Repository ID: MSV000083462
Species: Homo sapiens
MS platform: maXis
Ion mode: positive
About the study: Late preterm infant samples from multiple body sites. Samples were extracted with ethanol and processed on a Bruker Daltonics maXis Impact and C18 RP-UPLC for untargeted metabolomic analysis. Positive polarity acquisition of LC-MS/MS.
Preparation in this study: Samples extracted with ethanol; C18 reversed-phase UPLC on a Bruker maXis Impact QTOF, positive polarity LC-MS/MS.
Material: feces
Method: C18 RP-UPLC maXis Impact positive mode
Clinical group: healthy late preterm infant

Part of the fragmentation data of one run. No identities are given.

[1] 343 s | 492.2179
95.0483:59 105.0332:446 129.0501:206 149.0225:404 149.0584:651 150.0258:62 150.0624:77 159.1158:51 163.0738:999 163.1095:65 164.0751:139 193.0441:62 215.0244:65 233.0768:201 261.1091:98 263.0789:63 277.0646:472 295.1100:58 334.0947:54 375.1369:199 381.0835:66 489.2784:120

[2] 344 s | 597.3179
97.1016:16 125.0944:31 171.0981:23 189.1089:24 211.0913:52 227.1252:60 337.1037:15 351.2105:18 353.1915:20 371.2079:17 387.2350:48 389.0472:15 395.2019:15 407.0522:22 409.1501:16 409.2162:247 410.2180:46 437.2100:74 438.2123:19 594.3462:15 595.3398:152 597.3193:999

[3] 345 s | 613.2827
107.0845:116 125.0948:229 153.0902:107 189.1095:228 227.1237:433 245.0679:164 263.0771:264 301.0926:115 337.1031:117 365.1326:324 411.2361:121 425.1819:845 426.1837:140 429.2453:177 443.1871:132 453.1745:313 454.1898:113 471.1838:157 599.3390:141 611.2816:176 611.3304:266 613.2842:999

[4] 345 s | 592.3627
107.0833:246 125.0946:516 153.0906:289 171.1002:223 189.1087:715 227.1254:999 228.1287:205 245.1359:533 277.1719:256 337.0989:425 369.1909:225 369.2218:466 371.2057:388 387.2336:550 388.2370:245 409.2163:317 415.2277:361 557.3240:203 589.3218:212 589.3885:482 590.2927:197 590.3907:223

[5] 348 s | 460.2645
83.0495:31 107.0849:166 111.0410:35 119.0843:999 120.0868:101 129.0539:42 133.0643:55 135.0790:546 136.0822:38 147.0627:38 281.1345:44 457.3075:67 458.2942:31

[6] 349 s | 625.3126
437.2089:76 477.9832:50 539.9997:113 558.0093:44 622.0219:999 623.0251:260 625.3124:261

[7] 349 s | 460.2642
83.0495:45 89.0607:39 105.0331:52 107.0844:122 109.0989:46 119.0838:999 120.0877:102 125.0955:98 129.0552:82 133.0619:72 135.0794:379 136.0889:46 147.1152:44 163.1077:40 165.0861:48 205.1205:38 263.0781:51 369.1929:40 415.2054:52 457.3069:155 458.3066:105 460.2697:62

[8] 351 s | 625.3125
477.9823:43 539.9999:108 558.0101:41 622.0218:999 623.0246:256 625.3130:55

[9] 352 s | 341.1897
93.0695:35 95.0877:34 105.0322:893 106.0351:65 135.1133:34 145.0981:45 163.0731:999 164.0776:70 197.0116:40 215.0186:53 217.0726:35 247.0845:35 269.1304:59 285.1236:38 341.1900:482

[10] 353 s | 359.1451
105.0323:747 106.0356:62 121.0269:999 122.0293:48 135.1143:33 163.0738:698 164.0764:70 179.0682:531 180.0727:54 357.1982:33

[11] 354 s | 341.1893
81.0683:32 95.0825:43 105.0321:874 105.0682:31 106.0351:35 109.1011:40 149.0581:42 163.0728:799 164.0769:38 181.0823:33 269.1320:70 285.1278:153 341.1893:999

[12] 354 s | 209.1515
77.0388:56 95.0487:79 97.0633:51 105.0325:999 105.0682:33 119.0838:31 133.0988:51 149.0582:414 179.1025:75 194.1273:113 209.1517:333

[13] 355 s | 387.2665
93.0674:18 105.0326:35 105.0703:16 107.0840:16 119.0852:16 121.0997:18 145.0087:13 149.0594:18 150.0627:13 161.0577:22 215.0186:20 215.0892:15 293.2106:21 313.1957:17 385.2443:16 387.2662:999

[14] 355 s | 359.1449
85.0273:316 95.0499:49 95.0837:51 105.0323:992 105.0659:44 106.0357:130 107.0834:48 121.0270:877 122.0283:65 133.0621:49 144.0973:50 147.1141:90 149.0567:44 161.0573:50 163.0729:999 164.0738:109 179.0679:567 201.1480:64 215.1762:53 299.2181:77 357.2238:52 357.2779:85

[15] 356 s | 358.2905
85.0273:503 86.0311:34 95.0841:46 105.0321:798 106.0344:63 121.0274:535 121.0959:37 125.0959:35 133.0654:75 144.0999:65 149.0578:62 161.0565:74 163.0729:999 164.0747:91 179.0688:446 180.0703:53 187.1426:35 197.1881:70 299.2178:55 356.2793:36 356.3487:38 358.2883:262

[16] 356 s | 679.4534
184.0700:19 335.2161:32 337.1010:191 338.1048:49 363.1204:38 365.1318:444 365.2256:29 366.1355:99 367.1410:14 367.2029:37 677.3350:18 677.3850:16 677.4361:26 679.4541:999

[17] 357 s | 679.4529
227.1224:22 335.2151:39 337.1013:278 338.1028:53 363.1143:39 365.1315:579 365.1927:20 365.2269:28 366.1344:86 367.1382:28 367.2048:18 437.2077:21 491.2206:21 501.3460:38 677.4259:43 679.4534:999

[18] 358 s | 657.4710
117.0895:135 125.0935:231 165.0873:163 171.0998:217 175.1311:127 189.0875:163 189.1094:300 225.1092:138 227.1253:999 228.1288:151 338.1047:189 339.1088:163 341.1898:144 369.1900:198 397.2183:414 415.2273:268 443.3496:144 451.2293:146 469.2374:447 470.2421:160 619.2184:275 639.3241:123

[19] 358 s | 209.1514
77.0400:45 95.0492:110 105.0325:999 105.0690:42 106.0362:51 107.0849:34 149.0577:441 178.9997:40 179.1076:31 181.0321:34 194.1252:62 197.0112:77 198.0124:53 199.0443:34 209.1508:123

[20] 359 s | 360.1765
93.0692:46 95.0844:50 105.0321:999 106.0350:96 109.1008:81 121.0272:825 122.0278:57 125.0945:70 145.1019:72 145.1210:57 149.0576:637 150.0603:121 163.0732:765 164.0765:130 179.0690:474 180.0695:56 201.1479:67

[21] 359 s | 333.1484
105.0323:282 149.0579:999 150.0613:107 197.0101:32 215.0199:44

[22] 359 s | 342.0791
95.0484:53 105.0325:999 106.0359:74 149.0582:597 150.0616:60 150.9820:184 163.0733:161 168.9930:96 176.9975:40 194.9706:41 195.0077:116 212.9824:155 230.9926:52 238.9977:188 257.0086:34 265.0102:47 283.0220:178

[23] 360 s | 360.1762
105.0321:319 106.0357:42 107.0838:62 109.0996:32 121.0277:117 127.1115:84 131.0806:31 135.1161:30 149.0579:999 149.1283:38 150.0603:110 159.1203:33 163.0731:134 164.0789:30 179.0666:54 201.1476:208 217.1388:96 343.2440:75

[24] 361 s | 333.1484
105.0323:288 149.0579:999 150.0613:112 215.0202:37

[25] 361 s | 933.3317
469.0421:82 619.2183:999 620.2215:354 621.2203:110 637.2283:106 638.2321:37

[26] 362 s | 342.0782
77.0374:39 95.0471:63 105.0324:999 106.0354:87 149.0577:676 150.0601:43 150.9818:162 163.0733:141 168.9922:97 194.9711:38 195.0076:112 212.9816:157 220.9885:43 230.9932:56 238.9965:198 265.0054:44 283.0228:190

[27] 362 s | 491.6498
105.0321:409 106.0357:35 149.0579:630 150.0612:64 178.9994:40 197.0095:74 215.0199:102 267.0501:60 285.0610:88 334.0925:999 335.0956:126 345.0605:34 371.0755:127 372.0783:30 389.0864:94 475.1004:295 476.1038:81

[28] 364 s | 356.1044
105.0323:461 149.0576:999 150.0607:33 178.9998:34 197.0093:61 215.0194:104 311.0747:50

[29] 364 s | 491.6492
105.0320:431 106.0354:34 149.0576:629 150.0609:69 178.9989:41 197.0096:75 215.0196:102 267.0501:62 285.0606:98 334.0919:999 335.0948:117 345.0587:32 371.0755:119 389.0854:99 475.0998:291 476.1030:83

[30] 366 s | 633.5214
83.0841:38 97.1001:55 105.0318:36 109.0987:42 111.1146:52 147.1145:38 149.0573:999 150.0603:111 151.1099:40 155.1411:61 179.1400:57 245.2222:120 253.2490:52 263.2320:198 264.2370:38 281.2437:388 282.2466:76 299.2540:276 300.2568:50 315.1189:36 337.0999:183 338.1033:36

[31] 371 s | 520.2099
105.0318:101 149.0574:999 150.0609:109 184.0702:53 193.0830:74 337.1219:41

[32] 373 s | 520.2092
105.0315:123 149.0574:999 150.0606:105 163.0728:35 184.0705:510 185.0737:32 193.0832:73 337.1241:53 517.3068:39 517.3751:34

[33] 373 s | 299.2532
81.0695:155 83.0836:119 93.0680:132 95.0836:412 97.0995:127 105.0310:119 107.0834:125 109.0997:422 121.1006:149 123.1148:150 133.0996:115 135.0782:216 135.1153:93 137.0944:156 139.0729:236 141.1252:127 149.1293:245 151.1453:313 167.1396:235 195.1343:999 196.1379:211 215.0174:106

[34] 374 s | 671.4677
337.0993:73 338.1014:82 355.2107:208 356.2141:43 371.2033:66 373.2199:999 374.2221:172 391.2302:303 392.2336:72 669.3192:156 671.4651:112

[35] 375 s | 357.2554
81.0693:12 105.0322:102 133.1002:17 135.0767:12 135.1146:13 142.1562:21 149.0581:29 150.0627:11 156.9821:11 163.0725:94 164.0724:12 192.9950:12 193.1562:16 215.0180:14 231.0510:14 249.0589:47 296.2514:11 355.2162:16 355.2743:29 357.2547:999

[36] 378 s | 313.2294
105.0316:414 149.0571:999 150.0605:63 293.2056:64 313.2293:228

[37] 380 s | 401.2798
105.0310:8 147.0419:8 149.0569:7 215.0175:10 289.0759:8 345.1377:24 399.2978:8 401.2802:999

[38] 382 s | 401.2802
105.0309:18 149.0580:12 155.0721:9 156.0778:27 163.0710:6 204.0398:7 212.1384:10 215.0190:6 271.0645:5 289.0742:6 345.1382:36 399.1771:20 399.2987:10 401.2797:999

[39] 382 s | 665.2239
337.0975:753 338.1016:153 351.1135:999 352.1168:194

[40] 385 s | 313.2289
105.0315:353 149.0568:999 150.0600:61 313.2286:106

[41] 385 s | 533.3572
105.0313:78 149.0568:999 150.0602:75 193.0820:106 351.1400:42 531.3535:51 533.3583:576

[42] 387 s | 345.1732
105.0313:536 106.0350:60 149.0543:18 158.9827:28 163.0722:514 164.0751:79 197.0060:29 215.0186:29 215.0414:92 233.0506:137 289.1120:583 290.1158:61 345.1730:999

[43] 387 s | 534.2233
105.0313:89 149.0567:999 150.0600:101 193.0817:85 351.1365:33 531.3555:32

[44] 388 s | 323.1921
109.0028:133 136.9966:999 138.0007:33 155.0074:121 211.0679:37

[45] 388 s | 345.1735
95.0474:31 105.0315:999 106.0345:110 125.0923:31 149.0563:45 163.0723:932 164.0754:102 165.0853:46 215.0424:77 233.0513:154 247.0824:36 289.1117:499 290.1144:43 345.1741:770

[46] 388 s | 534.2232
105.0309:86 113.0564:36 149.0566:999 150.0607:101 193.0831:102 351.1367:38 531.3542:82 532.3629:45

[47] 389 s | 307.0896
105.0326:186 109.0259:73 123.0406:57 135.0802:55 145.0962:55 149.0578:126 150.0589:53 151.1078:65 157.0982:50 163.0726:104 165.0873:999 167.1038:58 179.1050:196 179.1419:74 181.1203:51 193.1178:122 263.1914:90 305.1579:74

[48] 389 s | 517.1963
105.0313:118 149.0564:999 150.0595:84 193.0826:30 233.0729:79 459.2409:53 515.2744:49 515.3600:100

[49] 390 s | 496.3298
86.0947:55 104.1048:219 124.9971:61 184.0696:999 185.0731:54 258.1048:30 313.2680:43 478.3211:37 496.3304:174

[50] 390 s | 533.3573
105.0313:21 113.0553:11 125.0927:16 149.0569:238 150.0614:19 151.0693:15 189.1046:13 193.0795:35 227.1226:14 233.0705:17 261.1032:10 285.0536:11 351.1334:12 415.2285:10 415.2745:22 461.1810:17 463.1852:11 473.3133:14 530.3399:20 531.2853:35 531.3561:225 533.3574:999

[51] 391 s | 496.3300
86.0950:61 104.1049:263 124.9973:66 184.0696:999 185.0724:58 313.2661:46 478.3187:33 496.3290:163

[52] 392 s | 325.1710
98.9819:354 110.9815:261 136.9977:112 138.9763:594 156.9867:999 213.0481:63 215.0195:52

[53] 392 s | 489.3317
95.0807:40 107.0833:38 125.0945:51 143.0848:36 149.0580:126 161.1295:46 163.0700:45 171.0963:33 178.9976:40 201.1590:34 209.1045:34 245.1329:39 261.1093:89 331.2161:56 334.0907:69 353.1973:38 419.1688:91 437.1754:46 487.2564:93 487.3257:237 489.3307:999

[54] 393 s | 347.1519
95.0470:53 105.0309:999 106.0348:293 107.0344:141 107.0829:51 125.8647:56 136.0502:66 149.0567:106 155.0653:94 163.0722:582 164.0758:241 165.0781:221 178.9963:112 197.0089:262 215.0191:230 233.0299:79 235.0280:160 273.0949:44 291.0865:212 345.1836:43 347.1523:147

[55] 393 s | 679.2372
337.0971:999 338.1006:221 353.1911:31 365.1280:662 366.1306:160

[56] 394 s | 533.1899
105.0312:896 106.0342:74 163.0718:692 164.0750:87 178.9974:40 197.0082:78 215.0178:123 359.0712:51 362.1198:839 363.1230:98 399.1024:99 503.1270:999 504.1308:309 505.1327:64 521.1370:110 522.1404:38

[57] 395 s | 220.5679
77.0374:127 95.0469:172 105.0042:36 105.0317:746 106.0370:58 116.9947:53 147.9813:42 150.9821:146 160.9881:254 168.9894:69 178.9978:373 194.9757:35 197.0079:795 198.0133:54 215.0177:999 216.0200:97

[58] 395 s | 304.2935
91.0521:937 92.0556:59 212.2324:999 213.2368:117 304.2936:879

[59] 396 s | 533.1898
105.0312:902 106.0349:83 163.0719:804 164.0753:89 178.9975:41 197.0073:85 215.0178:130 359.0714:39 362.1195:699 363.1230:77 399.1029:111 400.1058:36 503.1267:999 504.1308:299 505.1346:62 521.1361:108 522.1393:31 531.3553:64

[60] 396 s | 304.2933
91.0522:938 92.0565:53 212.2328:999 213.2361:144 304.2929:855

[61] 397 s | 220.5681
77.0378:96 95.0467:146 105.0318:881 116.9977:36 150.9812:114 160.9887:234 168.9853:42 178.9978:439 180.0000:39 197.0071:686 212.9808:39 215.0182:999 216.0204:64

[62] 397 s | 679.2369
337.0973:999 338.1001:189 365.1279:583 366.1315:121

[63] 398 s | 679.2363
337.0969:999 338.1007:223 365.1278:653 366.1307:138 676.3852:43 676.8893:38
